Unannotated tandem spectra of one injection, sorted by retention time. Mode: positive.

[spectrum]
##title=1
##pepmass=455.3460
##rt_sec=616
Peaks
m/z=73.0505, height=2
m/z=79.0576, height=2
m/z=91.0538, height=2
m/z=111.0831, height=1
m/z=185.1208, height=2
m/z=210.9971, height=4
m/z=231.1901, height=1
m/z=253.1542, height=1
m/z=373.9620, height=2
m/z=455.3448, height=100

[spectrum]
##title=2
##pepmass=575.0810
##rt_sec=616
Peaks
m/z=91.0580, height=71
m/z=148.0256, height=17
m/z=167.9916, height=18
m/z=178.9853, height=22
m/z=184.9539, height=100
m/z=186.9522, height=22
m/z=211.9635, height=29
m/z=242.9236, height=17
m/z=277.0180, height=42
m/z=279.0161, height=20

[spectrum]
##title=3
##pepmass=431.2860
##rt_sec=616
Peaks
m/z=91.0589, height=1
m/z=229.1229, height=1
m/z=287.1675, height=34
m/z=288.1737, height=4
m/z=431.2857, height=100

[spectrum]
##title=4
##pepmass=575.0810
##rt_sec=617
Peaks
m/z=91.0588, height=61
m/z=148.0235, height=18
m/z=154.9943, height=17
m/z=178.9833, height=24
m/z=184.9531, height=100
m/z=186.9505, height=42
m/z=196.9965, height=13
m/z=202.9636, height=16
m/z=242.9307, height=14
m/z=277.0180, height=31

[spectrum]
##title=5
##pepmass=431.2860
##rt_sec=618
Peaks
m/z=91.0575, height=3
m/z=229.1278, height=3
m/z=287.1687, height=43
m/z=288.1722, height=8
m/z=431.2854, height=100

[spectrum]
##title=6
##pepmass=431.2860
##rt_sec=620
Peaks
m/z=229.1257, height=3
m/z=287.1672, height=44
m/z=288.1703, height=7
m/z=431.2832, height=100

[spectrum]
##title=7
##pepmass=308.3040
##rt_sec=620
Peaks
m/z=67.0582, height=6
m/z=72.0476, height=100
m/z=81.0735, height=9
m/z=95.0528, height=15
m/z=95.0899, height=16
m/z=100.0803, height=11
m/z=109.0678, height=10
m/z=109.1044, height=6
m/z=114.0948, height=9
m/z=165.1342, height=14

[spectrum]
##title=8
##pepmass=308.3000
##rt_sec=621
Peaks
m/z=72.0475, height=100
m/z=79.0582, height=10
m/z=81.0727, height=11
m/z=91.0572, height=9
m/z=95.0523, height=16
m/z=95.0885, height=21
m/z=100.0783, height=9
m/z=109.0683, height=18
m/z=114.0945, height=19
m/z=165.1327, height=21

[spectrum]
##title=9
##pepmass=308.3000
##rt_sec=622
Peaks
m/z=69.0739, height=9
m/z=72.0476, height=100
m/z=79.0575, height=9
m/z=81.0732, height=15
m/z=91.0583, height=13
m/z=95.0887, height=17
m/z=100.0797, height=10
m/z=109.0686, height=13
m/z=114.0964, height=18
m/z=165.1308, height=17

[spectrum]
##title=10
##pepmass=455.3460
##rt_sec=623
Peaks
m/z=81.0725, height=12
m/z=85.1034, height=9
m/z=108.0847, height=8
m/z=121.0630, height=13
m/z=174.1324, height=17
m/z=175.1412, height=10
m/z=268.0561, height=7
m/z=268.0741, height=7
m/z=284.1281, height=10
m/z=455.3448, height=100

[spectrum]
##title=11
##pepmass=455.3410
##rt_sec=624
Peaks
m/z=91.0566, height=20
m/z=121.0675, height=15
m/z=143.0841, height=17
m/z=148.0263, height=10
m/z=159.1025, height=14
m/z=171.1014, height=11
m/z=227.0411, height=24
m/z=234.1266, height=41
m/z=300.1896, height=11
m/z=455.3467, height=100

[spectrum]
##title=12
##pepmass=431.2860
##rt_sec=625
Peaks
m/z=149.0284, height=61
m/z=238.0909, height=6
m/z=266.0880, height=11
m/z=274.0692, height=13
m/z=286.0341, height=12
m/z=287.1690, height=34
m/z=300.0506, height=8
m/z=301.0547, height=6
m/z=302.0602, height=16
m/z=431.2858, height=100

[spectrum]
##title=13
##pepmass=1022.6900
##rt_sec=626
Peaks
m/z=199.1841, height=59
m/z=201.1276, height=44
m/z=227.1808, height=84
m/z=328.1917, height=50
m/z=338.2380, height=100
m/z=356.2493, height=93
m/z=441.2764, height=60
m/z=451.3235, height=47
m/z=469.3351, height=87
m/z=685.4591, height=39

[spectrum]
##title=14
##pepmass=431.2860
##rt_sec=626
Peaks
m/z=149.0278, height=50
m/z=238.0930, height=7
m/z=266.0861, height=11
m/z=274.0689, height=10
m/z=286.0321, height=11
m/z=287.1684, height=42
m/z=300.0482, height=15
m/z=301.0573, height=8
m/z=302.0605, height=15
m/z=431.2846, height=100

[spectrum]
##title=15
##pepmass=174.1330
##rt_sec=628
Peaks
m/z=91.0576, height=43
m/z=115.0566, height=24
m/z=117.0618, height=40
m/z=118.0685, height=30
m/z=128.0606, height=23
m/z=130.0684, height=46
m/z=143.0786, height=30
m/z=144.0867, height=100
m/z=145.0885, height=30
m/z=158.0995, height=25

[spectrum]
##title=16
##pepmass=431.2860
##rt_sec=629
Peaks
m/z=149.0275, height=31
m/z=184.1148, height=7
m/z=252.0757, height=7
m/z=266.0874, height=9
m/z=274.0708, height=7
m/z=286.0341, height=7
m/z=287.1684, height=32
m/z=288.1757, height=6
m/z=332.0965, height=6
m/z=431.2858, height=100

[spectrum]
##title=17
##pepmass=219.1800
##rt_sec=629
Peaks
m/z=77.0412, height=37
m/z=91.0572, height=70
m/z=105.0746, height=87
m/z=115.0561, height=37
m/z=119.0898, height=82
m/z=121.1039, height=50
m/z=129.0760, height=41
m/z=133.1048, height=58
m/z=203.1490, height=100
m/z=219.1812, height=48

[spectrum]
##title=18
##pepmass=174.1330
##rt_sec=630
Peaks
m/z=77.0422, height=19
m/z=91.0560, height=63
m/z=115.0570, height=29
m/z=117.0601, height=50
m/z=127.0556, height=23
m/z=130.0695, height=58
m/z=131.0762, height=31
m/z=143.0785, height=37
m/z=144.0855, height=100
m/z=158.1019, height=64

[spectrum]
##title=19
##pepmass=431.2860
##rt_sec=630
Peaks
m/z=95.0838, height=12
m/z=96.0914, height=12
m/z=120.9786, height=11
m/z=138.9938, height=12
m/z=139.0719, height=14
m/z=149.0293, height=24
m/z=266.0809, height=19
m/z=287.1679, height=82
m/z=302.0720, height=13
m/z=431.2844, height=100

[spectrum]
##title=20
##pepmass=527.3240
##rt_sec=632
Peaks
m/z=132.0935, height=2
m/z=145.0945, height=3
m/z=174.1323, height=4
m/z=306.1680, height=12
m/z=319.1715, height=7
m/z=320.1769, height=2
m/z=467.2529, height=4
m/z=482.2937, height=13
m/z=483.2992, height=3
m/z=527.3248, height=100

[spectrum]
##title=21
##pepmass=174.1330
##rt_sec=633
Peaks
m/z=91.0574, height=31
m/z=117.0609, height=53
m/z=118.0683, height=29
m/z=127.0571, height=20
m/z=130.0698, height=71
m/z=131.0733, height=28
m/z=132.0841, height=27
m/z=144.0848, height=100
m/z=145.0914, height=27
m/z=158.0997, height=55

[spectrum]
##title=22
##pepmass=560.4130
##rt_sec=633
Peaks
m/z=174.1322, height=9
m/z=199.1411, height=10
m/z=214.1639, height=22
m/z=215.1677, height=4
m/z=357.2385, height=6
m/z=371.2550, height=5
m/z=372.2642, height=5
m/z=387.2869, height=100
m/z=388.2896, height=22
m/z=389.2926, height=4

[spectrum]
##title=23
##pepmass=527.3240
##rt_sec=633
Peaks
m/z=144.0697, height=4
m/z=173.1393, height=3
m/z=174.1302, height=10
m/z=194.1433, height=4
m/z=219.1272, height=5
m/z=275.1158, height=8
m/z=306.1671, height=10
m/z=307.1699, height=8
m/z=467.2503, height=4
m/z=527.3220, height=100

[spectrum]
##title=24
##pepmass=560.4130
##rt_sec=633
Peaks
m/z=174.1333, height=10
m/z=199.1401, height=7
m/z=214.1653, height=19
m/z=357.2390, height=6
m/z=372.2635, height=5
m/z=387.2876, height=100
m/z=388.2917, height=21

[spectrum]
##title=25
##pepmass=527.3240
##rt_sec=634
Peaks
m/z=174.1323, height=16
m/z=194.1514, height=12
m/z=199.0538, height=6
m/z=210.0904, height=8
m/z=305.1742, height=10
m/z=307.1618, height=11
m/z=319.1770, height=17
m/z=352.2047, height=7
m/z=482.2804, height=15
m/z=527.3196, height=100

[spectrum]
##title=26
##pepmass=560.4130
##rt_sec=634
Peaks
m/z=174.1319, height=9
m/z=199.1396, height=7
m/z=214.1648, height=16
m/z=357.2391, height=6
m/z=372.2607, height=8
m/z=387.2874, height=100
m/z=388.2922, height=25

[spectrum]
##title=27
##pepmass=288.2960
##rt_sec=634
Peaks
m/z=70.0671, height=15
m/z=88.0806, height=100
m/z=102.0958, height=22
m/z=104.0218, height=40
m/z=106.0898, height=63
m/z=150.0997, height=16
m/z=174.1344, height=14
m/z=214.1673, height=18
m/z=261.1414, height=15
m/z=288.2987, height=31

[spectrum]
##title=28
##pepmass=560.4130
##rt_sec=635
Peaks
m/z=174.1311, height=13
m/z=199.1397, height=8
m/z=214.1655, height=22
m/z=215.1691, height=3
m/z=357.2418, height=7
m/z=372.2602, height=6
m/z=387.2876, height=100
m/z=388.2923, height=26

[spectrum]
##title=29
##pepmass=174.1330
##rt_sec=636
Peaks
m/z=91.0577, height=56
m/z=115.0575, height=25
m/z=117.0608, height=48
m/z=118.0675, height=28
m/z=130.0686, height=76
m/z=131.0761, height=20
m/z=132.0806, height=24
m/z=143.0776, height=28
m/z=144.0854, height=100
m/z=158.0988, height=34

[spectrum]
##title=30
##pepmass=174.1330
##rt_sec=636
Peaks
m/z=77.0414, height=14
m/z=91.0573, height=60
m/z=117.0631, height=53
m/z=118.0688, height=25
m/z=130.0694, height=36
m/z=141.0717, height=14
m/z=143.0749, height=27
m/z=144.0851, height=100
m/z=145.0904, height=28
m/z=158.0998, height=31

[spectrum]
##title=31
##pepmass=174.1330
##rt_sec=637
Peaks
m/z=91.0586, height=50
m/z=106.0685, height=27
m/z=115.0552, height=28
m/z=117.0607, height=36
m/z=118.0677, height=24
m/z=130.0692, height=43
m/z=131.0729, height=22
m/z=143.0789, height=28
m/z=144.0844, height=100
m/z=158.1029, height=31

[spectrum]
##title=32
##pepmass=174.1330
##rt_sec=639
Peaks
m/z=91.0576, height=36
m/z=106.0687, height=14
m/z=115.0565, height=23
m/z=117.0622, height=38
m/z=118.0680, height=16
m/z=128.0653, height=11
m/z=130.0692, height=43
m/z=144.0863, height=100
m/z=158.1036, height=38
m/z=159.1082, height=20

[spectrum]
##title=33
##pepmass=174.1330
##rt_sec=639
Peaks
m/z=91.0570, height=38
m/z=115.0601, height=16
m/z=117.0614, height=40
m/z=118.0684, height=36
m/z=130.0697, height=58
m/z=131.0746, height=24
m/z=132.0844, height=29
m/z=143.0786, height=28
m/z=144.0824, height=100
m/z=158.0993, height=47

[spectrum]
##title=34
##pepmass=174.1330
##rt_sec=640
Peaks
m/z=91.0577, height=41
m/z=115.0574, height=24
m/z=117.0615, height=64
m/z=118.0663, height=19
m/z=130.0687, height=54
m/z=132.0857, height=18
m/z=143.0726, height=16
m/z=144.0842, height=100
m/z=145.0897, height=26
m/z=158.1017, height=45

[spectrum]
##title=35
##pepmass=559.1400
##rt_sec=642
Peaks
m/z=132.0850, height=12
m/z=174.1317, height=100
m/z=175.1386, height=11
m/z=199.1398, height=7
m/z=214.1646, height=13
m/z=215.1708, height=5
m/z=357.2389, height=6
m/z=387.2858, height=65
m/z=388.2906, height=16
m/z=559.1437, height=68

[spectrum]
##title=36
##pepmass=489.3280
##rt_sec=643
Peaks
m/z=81.0772, height=2
m/z=116.0577, height=4
m/z=287.1713, height=2
m/z=293.1364, height=3
m/z=295.1544, height=14
m/z=296.1554, height=2
m/z=323.1512, height=8
m/z=341.1609, height=8
m/z=343.1597, height=2
m/z=489.3281, height=100

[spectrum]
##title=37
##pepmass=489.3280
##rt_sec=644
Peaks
m/z=116.0559, height=4
m/z=293.1373, height=4
m/z=295.1524, height=20
m/z=297.1544, height=5
m/z=323.1539, height=9
m/z=325.1486, height=2
m/z=341.1635, height=10
m/z=343.1600, height=3
m/z=423.1415, height=2
m/z=489.3283, height=100

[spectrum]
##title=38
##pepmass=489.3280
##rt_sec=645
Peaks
m/z=88.0227, height=2
m/z=95.0845, height=2
m/z=116.0576, height=3
m/z=293.1342, height=5
m/z=295.1535, height=14
m/z=296.1614, height=2
m/z=323.1502, height=7
m/z=325.1545, height=5
m/z=341.1606, height=6
m/z=489.3280, height=100

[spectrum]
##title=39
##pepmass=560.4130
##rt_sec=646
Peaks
m/z=174.1337, height=12
m/z=199.1393, height=7
m/z=214.1656, height=21
m/z=357.2382, height=4
m/z=372.2636, height=8
m/z=387.2872, height=100
m/z=388.2914, height=24

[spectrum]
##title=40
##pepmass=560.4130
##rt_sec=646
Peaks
m/z=174.1329, height=9
m/z=199.1403, height=6
m/z=214.1639, height=19
m/z=215.1695, height=4
m/z=357.2376, height=6
m/z=372.2634, height=4
m/z=387.2869, height=100
m/z=388.2916, height=24
m/z=560.4129, height=6

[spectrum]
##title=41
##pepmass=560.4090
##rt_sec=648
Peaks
m/z=174.1320, height=9
m/z=199.1406, height=6
m/z=214.1647, height=19
m/z=215.1687, height=3
m/z=357.2422, height=7
m/z=371.2528, height=4
m/z=372.2628, height=7
m/z=387.2875, height=100
m/z=388.2924, height=27
m/z=389.2934, height=4

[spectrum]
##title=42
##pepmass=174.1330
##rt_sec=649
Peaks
m/z=91.0568, height=68
m/z=115.0565, height=17
m/z=117.0606, height=50
m/z=130.0696, height=48
m/z=131.0729, height=17
m/z=132.0847, height=22
m/z=143.0800, height=20
m/z=144.0849, height=100
m/z=158.1002, height=32
m/z=159.1048, height=20

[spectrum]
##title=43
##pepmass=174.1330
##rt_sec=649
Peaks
m/z=79.0579, height=15
m/z=91.0576, height=50
m/z=115.0571, height=28
m/z=117.0651, height=31
m/z=118.0688, height=40
m/z=127.0565, height=14
m/z=130.0686, height=77
m/z=143.0781, height=37
m/z=144.0854, height=100
m/z=158.1015, height=34

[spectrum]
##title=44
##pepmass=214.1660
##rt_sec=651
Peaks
m/z=130.0699, height=22
m/z=143.0769, height=33
m/z=144.0855, height=26
m/z=156.0860, height=23
m/z=157.0930, height=30
m/z=158.1008, height=29
m/z=170.1002, height=33
m/z=171.1087, height=26
m/z=184.1169, height=100
m/z=198.1330, height=44

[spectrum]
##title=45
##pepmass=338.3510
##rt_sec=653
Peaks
m/z=69.0736, height=73
m/z=79.0574, height=40
m/z=83.0883, height=84
m/z=93.0730, height=75
m/z=95.0878, height=100
m/z=97.0684, height=60
m/z=97.1044, height=72
m/z=107.0900, height=46
m/z=109.1047, height=36
m/z=135.1202, height=41

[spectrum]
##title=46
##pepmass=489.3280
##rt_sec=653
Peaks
m/z=116.0550, height=3
m/z=198.1327, height=4
m/z=287.1684, height=8
m/z=295.1542, height=7
m/z=303.1630, height=3
m/z=323.1525, height=4
m/z=341.1602, height=4
m/z=345.2119, height=43
m/z=346.2151, height=8
m/z=489.3280, height=100

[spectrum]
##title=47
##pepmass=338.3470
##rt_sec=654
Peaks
m/z=69.0728, height=61
m/z=79.0572, height=37
m/z=81.0727, height=50
m/z=83.0894, height=89
m/z=93.0734, height=67
m/z=95.0890, height=100
m/z=97.0672, height=43
m/z=97.1044, height=64
m/z=107.0889, height=42
m/z=121.1047, height=32

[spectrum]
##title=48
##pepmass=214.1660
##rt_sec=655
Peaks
m/z=130.0714, height=79
m/z=131.0744, height=33
m/z=143.0789, height=49
m/z=144.0867, height=64
m/z=156.0848, height=37
m/z=157.0935, height=38
m/z=158.1016, height=55
m/z=171.1073, height=34
m/z=184.1165, height=100
m/z=198.1328, height=41

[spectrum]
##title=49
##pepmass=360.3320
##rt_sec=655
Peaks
m/z=59.9929, height=6
m/z=81.0712, height=9
m/z=88.0245, height=100
m/z=116.0563, height=68
m/z=142.9962, height=5
m/z=147.1246, height=5
m/z=158.1011, height=13
m/z=174.1321, height=6
m/z=211.0594, height=6
m/z=245.0471, height=10

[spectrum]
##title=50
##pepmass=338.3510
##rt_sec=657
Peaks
m/z=69.0736, height=41
m/z=79.0572, height=57
m/z=81.0739, height=43
m/z=83.0893, height=100
m/z=93.0735, height=82
m/z=95.0877, height=79
m/z=97.1053, height=76
m/z=107.0891, height=56
m/z=111.0856, height=37
m/z=121.1053, height=40

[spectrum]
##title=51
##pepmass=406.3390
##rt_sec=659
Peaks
m/z=77.0448, height=22
m/z=93.0684, height=13
m/z=109.1078, height=12
m/z=121.1045, height=11
m/z=149.1361, height=30
m/z=161.0479, height=26
m/z=174.1261, height=21
m/z=276.1766, height=14
m/z=284.1857, height=21
m/z=360.3363, height=100

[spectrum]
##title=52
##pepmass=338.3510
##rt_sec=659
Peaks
m/z=69.0728, height=39
m/z=79.0566, height=39
m/z=81.0723, height=94
m/z=83.0891, height=78
m/z=93.0741, height=100
m/z=95.0899, height=86
m/z=97.1042, height=88
m/z=107.0901, height=45
m/z=121.1062, height=35
m/z=135.1218, height=38

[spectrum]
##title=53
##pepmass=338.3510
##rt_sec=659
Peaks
m/z=69.0737, height=71
m/z=79.0582, height=48
m/z=81.0731, height=76
m/z=83.0891, height=90
m/z=93.0734, height=77
m/z=95.0883, height=100
m/z=97.0686, height=55
m/z=97.1039, height=89
m/z=107.0879, height=69
m/z=135.1214, height=46

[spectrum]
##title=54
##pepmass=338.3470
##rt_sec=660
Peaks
m/z=69.0730, height=54
m/z=79.0566, height=50
m/z=81.0738, height=53
m/z=83.0885, height=73
m/z=93.0715, height=100
m/z=95.0898, height=74
m/z=97.1058, height=97
m/z=107.0896, height=81
m/z=111.0829, height=46
m/z=121.1047, height=56

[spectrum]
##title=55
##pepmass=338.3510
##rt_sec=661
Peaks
m/z=69.0723, height=63
m/z=79.0572, height=40
m/z=81.0730, height=51
m/z=83.0889, height=100
m/z=93.0744, height=69
m/z=95.0885, height=100
m/z=97.0676, height=38
m/z=97.1044, height=74
m/z=107.0895, height=37
m/z=109.1041, height=41

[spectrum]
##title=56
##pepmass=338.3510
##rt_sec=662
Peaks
m/z=79.0580, height=47
m/z=81.0723, height=44
m/z=83.0885, height=54
m/z=85.1050, height=32
m/z=91.0578, height=35
m/z=93.0730, height=100
m/z=95.0892, height=82
m/z=97.1044, height=60
m/z=107.0891, height=56
m/z=109.1055, height=32

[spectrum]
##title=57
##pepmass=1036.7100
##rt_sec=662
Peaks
m/z=86.1002, height=47
m/z=199.1842, height=62
m/z=227.1801, height=98
m/z=328.1931, height=76
m/z=342.2084, height=55
m/z=352.2560, height=100
m/z=370.2662, height=96
m/z=441.2804, height=77
m/z=465.3402, height=49
m/z=483.3533, height=78

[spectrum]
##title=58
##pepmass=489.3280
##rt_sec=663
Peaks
m/z=287.1693, height=10
m/z=288.1726, height=3
m/z=303.1671, height=2
m/z=345.2110, height=41
m/z=346.2148, height=7
m/z=489.3282, height=100

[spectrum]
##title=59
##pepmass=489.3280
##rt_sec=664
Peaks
m/z=91.0569, height=2
m/z=287.1698, height=10
m/z=288.1689, height=2
m/z=303.1689, height=2
m/z=345.2119, height=44
m/z=346.2140, height=6
m/z=489.3272, height=100

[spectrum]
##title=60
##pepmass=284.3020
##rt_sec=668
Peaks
m/z=57.0755, height=32
m/z=81.0719, height=40
m/z=88.0780, height=100
m/z=93.0715, height=33
m/z=95.0880, height=86
m/z=97.0676, height=40
m/z=102.0965, height=34
m/z=107.0883, height=44
m/z=130.0692, height=29
m/z=284.3013, height=83

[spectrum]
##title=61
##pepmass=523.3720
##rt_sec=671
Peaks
m/z=85.1041, height=5
m/z=93.0714, height=6
m/z=116.0595, height=13
m/z=172.1173, height=7
m/z=174.1337, height=28
m/z=211.1033, height=13
m/z=375.1408, height=11
m/z=460.3466, height=9
m/z=467.3575, height=11
m/z=523.3710, height=100

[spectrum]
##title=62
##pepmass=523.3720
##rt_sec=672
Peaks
m/z=88.0240, height=8
m/z=116.0554, height=8
m/z=147.1130, height=11
m/z=148.0341, height=8
m/z=171.1097, height=10
m/z=174.1325, height=27
m/z=178.9156, height=13
m/z=270.2902, height=8
m/z=329.1489, height=7
m/z=523.3725, height=100

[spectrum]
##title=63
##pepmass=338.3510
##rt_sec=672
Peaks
m/z=69.0735, height=59
m/z=83.0896, height=100
m/z=93.0735, height=72
m/z=95.0890, height=69
m/z=97.1049, height=59
m/z=107.0888, height=52
m/z=109.1060, height=44
m/z=111.0872, height=44
m/z=121.1036, height=61
m/z=135.1218, height=43

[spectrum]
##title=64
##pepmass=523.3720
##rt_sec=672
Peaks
m/z=116.0566, height=18
m/z=166.9876, height=16
m/z=174.1312, height=21
m/z=175.1345, height=9
m/z=186.1302, height=20
m/z=209.1915, height=10
m/z=267.1226, height=10
m/z=467.3451, height=17
m/z=496.1529, height=11
m/z=523.3673, height=100

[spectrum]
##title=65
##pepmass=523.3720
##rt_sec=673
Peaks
m/z=116.0580, height=42
m/z=158.0998, height=20
m/z=172.1178, height=19
m/z=174.1270, height=32
m/z=194.1479, height=17
m/z=211.9486, height=16
m/z=281.0580, height=17
m/z=364.9161, height=17
m/z=510.1732, height=17
m/z=523.3768, height=100

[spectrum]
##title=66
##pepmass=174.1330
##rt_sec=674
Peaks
m/z=91.0583, height=27
m/z=106.0676, height=21
m/z=115.0581, height=18
m/z=117.0624, height=51
m/z=118.0672, height=37
m/z=130.0689, height=53
m/z=132.0833, height=26
m/z=143.0753, height=32
m/z=144.0850, height=100
m/z=158.1024, height=36

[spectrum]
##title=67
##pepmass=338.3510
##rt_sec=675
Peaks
m/z=69.0746, height=42
m/z=79.0582, height=55
m/z=81.0733, height=50
m/z=83.0895, height=59
m/z=93.0725, height=53
m/z=95.0889, height=70
m/z=97.1038, height=100
m/z=107.0898, height=58
m/z=109.1050, height=40
m/z=121.1044, height=46

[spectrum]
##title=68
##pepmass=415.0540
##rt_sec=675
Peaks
m/z=59.9939, height=3
m/z=88.0247, height=38
m/z=116.0564, height=100
m/z=172.1189, height=18

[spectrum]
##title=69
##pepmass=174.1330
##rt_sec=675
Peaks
m/z=91.0567, height=39
m/z=115.0570, height=25
m/z=117.0609, height=40
m/z=118.0683, height=30
m/z=130.0685, height=46
m/z=132.0862, height=26
m/z=143.0784, height=21
m/z=144.0838, height=100
m/z=145.0863, height=18
m/z=158.1010, height=50

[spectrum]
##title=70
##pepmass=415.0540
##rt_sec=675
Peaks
m/z=59.9943, height=5
m/z=88.0252, height=31
m/z=116.0567, height=100
m/z=117.0588, height=5
m/z=172.1193, height=19

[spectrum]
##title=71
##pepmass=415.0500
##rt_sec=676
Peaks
m/z=88.0248, height=31
m/z=116.0566, height=100
m/z=117.0589, height=3
m/z=172.1193, height=15

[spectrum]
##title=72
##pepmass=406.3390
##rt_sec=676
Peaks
m/z=91.0605, height=10
m/z=132.0735, height=18
m/z=147.0754, height=16
m/z=149.0427, height=11
m/z=149.0559, height=11
m/z=153.0220, height=100
m/z=154.0288, height=11
m/z=159.1063, height=9
m/z=174.1302, height=29
m/z=265.0254, height=10

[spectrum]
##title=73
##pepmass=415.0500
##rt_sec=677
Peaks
m/z=88.0252, height=31
m/z=116.0566, height=100
m/z=117.0582, height=4
m/z=172.1203, height=17

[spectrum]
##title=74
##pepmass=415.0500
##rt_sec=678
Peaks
m/z=59.9929, height=5
m/z=88.0249, height=31
m/z=116.0564, height=100
m/z=117.0600, height=3
m/z=118.0538, height=4
m/z=172.1216, height=23
m/z=174.1303, height=5

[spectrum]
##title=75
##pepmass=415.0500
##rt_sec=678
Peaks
m/z=59.9934, height=4
m/z=88.0240, height=36
m/z=116.0561, height=100
m/z=117.0584, height=5
m/z=172.1196, height=17
m/z=174.1267, height=7

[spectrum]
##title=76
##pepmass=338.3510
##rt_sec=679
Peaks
m/z=69.0739, height=68
m/z=79.0577, height=36
m/z=81.0741, height=65
m/z=83.0894, height=54
m/z=93.0731, height=89
m/z=95.0879, height=100
m/z=97.0698, height=35
m/z=97.1041, height=92
m/z=109.1046, height=49
m/z=121.1054, height=56

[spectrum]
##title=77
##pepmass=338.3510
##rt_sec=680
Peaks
m/z=71.0889, height=30
m/z=79.0579, height=31
m/z=81.0729, height=100
m/z=83.0886, height=61
m/z=93.0745, height=50
m/z=95.0904, height=65
m/z=97.1057, height=76
m/z=109.1035, height=41
m/z=121.1046, height=28
m/z=135.1216, height=37

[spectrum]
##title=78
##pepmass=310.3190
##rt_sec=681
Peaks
m/z=69.0733, height=65
m/z=79.0567, height=51
m/z=81.0738, height=71
m/z=83.0890, height=100
m/z=91.0569, height=48
m/z=93.0722, height=87
m/z=95.0887, height=58
m/z=97.0684, height=64
m/z=97.1050, height=63
m/z=107.0902, height=47

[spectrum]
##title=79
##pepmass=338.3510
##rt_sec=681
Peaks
m/z=67.0576, height=21
m/z=69.0724, height=21
m/z=71.0892, height=41
m/z=81.0734, height=52
m/z=83.0881, height=34
m/z=85.1053, height=26
m/z=93.0730, height=36
m/z=95.0896, height=100
m/z=97.1043, height=38
m/z=109.1049, height=43

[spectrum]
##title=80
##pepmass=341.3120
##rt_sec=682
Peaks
m/z=67.0575, height=22
m/z=69.0746, height=19
m/z=71.0890, height=30
m/z=79.0566, height=29
m/z=81.0733, height=72
m/z=83.0893, height=16
m/z=85.1050, height=31
m/z=95.0894, height=100
m/z=97.1048, height=18
m/z=109.1048, height=22

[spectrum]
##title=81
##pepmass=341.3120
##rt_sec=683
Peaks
m/z=67.0573, height=33
m/z=69.0733, height=15
m/z=71.0887, height=34
m/z=79.0578, height=19
m/z=81.0735, height=70
m/z=83.0897, height=22
m/z=85.1048, height=39
m/z=95.0891, height=100
m/z=97.1045, height=18
m/z=109.1047, height=30

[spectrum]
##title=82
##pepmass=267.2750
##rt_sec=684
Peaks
m/z=67.0598, height=16
m/z=69.0762, height=13
m/z=77.0431, height=15
m/z=79.0584, height=11
m/z=81.0730, height=60
m/z=82.0729, height=12
m/z=93.0742, height=22
m/z=95.0883, height=100
m/z=109.1064, height=12
m/z=127.9635, height=10

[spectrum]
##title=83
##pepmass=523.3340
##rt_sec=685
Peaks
m/z=95.0909, height=14
m/z=159.0715, height=13
m/z=174.1328, height=12
m/z=365.2681, height=19
m/z=381.3086, height=53
m/z=382.3122, height=9
m/z=403.2931, height=28
m/z=463.3140, height=100
m/z=464.3160, height=20
m/z=523.3402, height=16

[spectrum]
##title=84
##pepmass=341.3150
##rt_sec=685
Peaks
m/z=67.0573, height=26
m/z=71.0890, height=35
m/z=79.0581, height=16
m/z=81.0735, height=56
m/z=83.0891, height=16
m/z=85.1049, height=37
m/z=93.0743, height=17
m/z=95.0891, height=100
m/z=97.1051, height=14
m/z=109.1049, height=34

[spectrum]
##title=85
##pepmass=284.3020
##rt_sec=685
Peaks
m/z=72.0477, height=9
m/z=85.1054, height=1
m/z=95.0878, height=1
m/z=100.0792, height=4
m/z=102.0947, height=8
m/z=114.0950, height=1
m/z=116.1104, height=13
m/z=130.1267, height=5
m/z=144.1429, height=1
m/z=284.3016, height=100

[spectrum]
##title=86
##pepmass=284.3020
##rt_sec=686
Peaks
m/z=71.0888, height=1
m/z=72.0478, height=8
m/z=85.1045, height=1
m/z=95.0894, height=1
m/z=100.0795, height=6
m/z=102.0949, height=9
m/z=116.1108, height=15
m/z=130.1263, height=6
m/z=144.1427, height=2
m/z=284.3014, height=100

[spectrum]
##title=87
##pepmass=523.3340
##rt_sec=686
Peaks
m/z=95.0891, height=25
m/z=159.0694, height=15
m/z=174.1336, height=17
m/z=181.0453, height=10
m/z=265.2589, height=10
m/z=365.2750, height=18
m/z=381.3083, height=36
m/z=403.2953, height=19
m/z=463.3130, height=100
m/z=464.3103, height=29

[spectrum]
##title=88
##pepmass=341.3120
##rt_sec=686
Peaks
m/z=67.0575, height=24
m/z=71.0887, height=30
m/z=79.0577, height=14
m/z=81.0731, height=58
m/z=83.0882, height=23
m/z=85.1037, height=43
m/z=93.0727, height=17
m/z=95.0891, height=100
m/z=97.1052, height=13
m/z=109.1047, height=22

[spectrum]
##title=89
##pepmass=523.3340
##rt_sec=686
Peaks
m/z=91.0581, height=13
m/z=95.0887, height=20
m/z=109.1066, height=14
m/z=139.0166, height=10
m/z=174.1309, height=16
m/z=181.0481, height=9
m/z=381.3074, height=38
m/z=403.2892, height=24
m/z=463.3185, height=100
m/z=464.3152, height=21

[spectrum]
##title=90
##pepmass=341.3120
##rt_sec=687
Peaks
m/z=67.0579, height=27
m/z=71.0883, height=28
m/z=79.0579, height=16
m/z=81.0735, height=57
m/z=83.0884, height=19
m/z=85.1048, height=36
m/z=93.0738, height=16
m/z=95.0890, height=100
m/z=97.1044, height=13
m/z=109.1052, height=24

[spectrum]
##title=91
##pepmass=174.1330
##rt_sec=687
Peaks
m/z=91.0580, height=26
m/z=115.0564, height=15
m/z=117.0625, height=47
m/z=118.0679, height=35
m/z=130.0684, height=50
m/z=132.0827, height=19
m/z=143.0763, height=14
m/z=144.0846, height=100
m/z=145.0896, height=18
m/z=158.1004, height=38

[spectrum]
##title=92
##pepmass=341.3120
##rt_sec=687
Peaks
m/z=67.0572, height=25
m/z=71.0886, height=37
m/z=79.0570, height=19
m/z=81.0728, height=60
m/z=83.0886, height=22
m/z=85.1033, height=47
m/z=93.0730, height=17
m/z=95.0892, height=100
m/z=97.1057, height=16
m/z=109.1054, height=36

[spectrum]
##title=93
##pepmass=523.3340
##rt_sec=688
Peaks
m/z=91.0573, height=78
m/z=95.0893, height=22
m/z=132.0830, height=26
m/z=174.1334, height=71
m/z=244.0508, height=35
m/z=246.0486, height=20
m/z=265.2641, height=28
m/z=381.3072, height=36
m/z=403.2944, height=20
m/z=463.3151, height=100

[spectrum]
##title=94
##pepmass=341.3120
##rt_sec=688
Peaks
m/z=67.0580, height=20
m/z=71.0889, height=22
m/z=79.0576, height=20
m/z=81.0745, height=34
m/z=83.0896, height=19
m/z=85.1037, height=32
m/z=89.0637, height=16
m/z=93.0753, height=18
m/z=95.0888, height=100
m/z=109.1040, height=25

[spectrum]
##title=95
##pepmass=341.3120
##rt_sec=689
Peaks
m/z=71.0890, height=17
m/z=77.0403, height=15
m/z=79.0560, height=15
m/z=81.0727, height=60
m/z=83.0897, height=12
m/z=85.1043, height=62
m/z=93.0744, height=14
m/z=95.0883, height=100
m/z=97.1056, height=19
m/z=109.1054, height=27

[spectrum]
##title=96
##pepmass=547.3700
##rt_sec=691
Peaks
m/z=345.2101, height=15
m/z=346.2129, height=2
m/z=361.2048, height=5
m/z=403.2534, height=47
m/z=404.2568, height=10
m/z=547.3706, height=100

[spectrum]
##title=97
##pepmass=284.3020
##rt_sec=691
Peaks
m/z=71.0892, height=1
m/z=72.0472, height=7
m/z=100.0789, height=3
m/z=102.0947, height=8
m/z=114.0954, height=1
m/z=116.1110, height=11
m/z=117.1142, height=1
m/z=130.1263, height=5
m/z=144.1422, height=2
m/z=284.3015, height=100

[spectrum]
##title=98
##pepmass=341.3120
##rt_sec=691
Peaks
m/z=67.0562, height=71
m/z=69.0713, height=31
m/z=71.0885, height=47
m/z=79.0542, height=29
m/z=81.0737, height=69
m/z=85.1038, height=53
m/z=89.0641, height=27
m/z=95.0888, height=100
m/z=109.1029, height=44
m/z=159.1004, height=41

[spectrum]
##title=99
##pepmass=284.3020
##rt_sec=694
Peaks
m/z=70.0673, height=2
m/z=72.0478, height=4
m/z=88.0774, height=3
m/z=100.0790, height=2
m/z=102.0964, height=8
m/z=106.0878, height=3
m/z=116.1107, height=11
m/z=130.1265, height=10
m/z=158.0996, height=3
m/z=284.3015, height=100

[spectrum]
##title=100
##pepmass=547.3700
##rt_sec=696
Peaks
m/z=174.1370, height=1
m/z=298.3553, height=1
m/z=303.1645, height=1
m/z=345.2106, height=11
m/z=346.2191, height=2
m/z=361.2060, height=4
m/z=403.2545, height=36
m/z=404.2584, height=6
m/z=547.3713, height=100

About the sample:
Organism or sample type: Gaeumannomyces graminis
Instrument: Xevo G2 Q-Tof
Study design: Bacillus velezensis was grown alone and in co-culture with the pathogens Burkholderia glumae, Gaeumannomyces graminis and Rhizoctonia solani on LB or PDA. Extracts from monocultures, co-culture zones and interaction zones were compared with medium blanks to study metabolites produced during antagonism.
Preparation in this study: Extracts from agar cultures analysed by LC-MS on a Xevo G2 Q-Tof, centroid data; three injections per sample.
Study: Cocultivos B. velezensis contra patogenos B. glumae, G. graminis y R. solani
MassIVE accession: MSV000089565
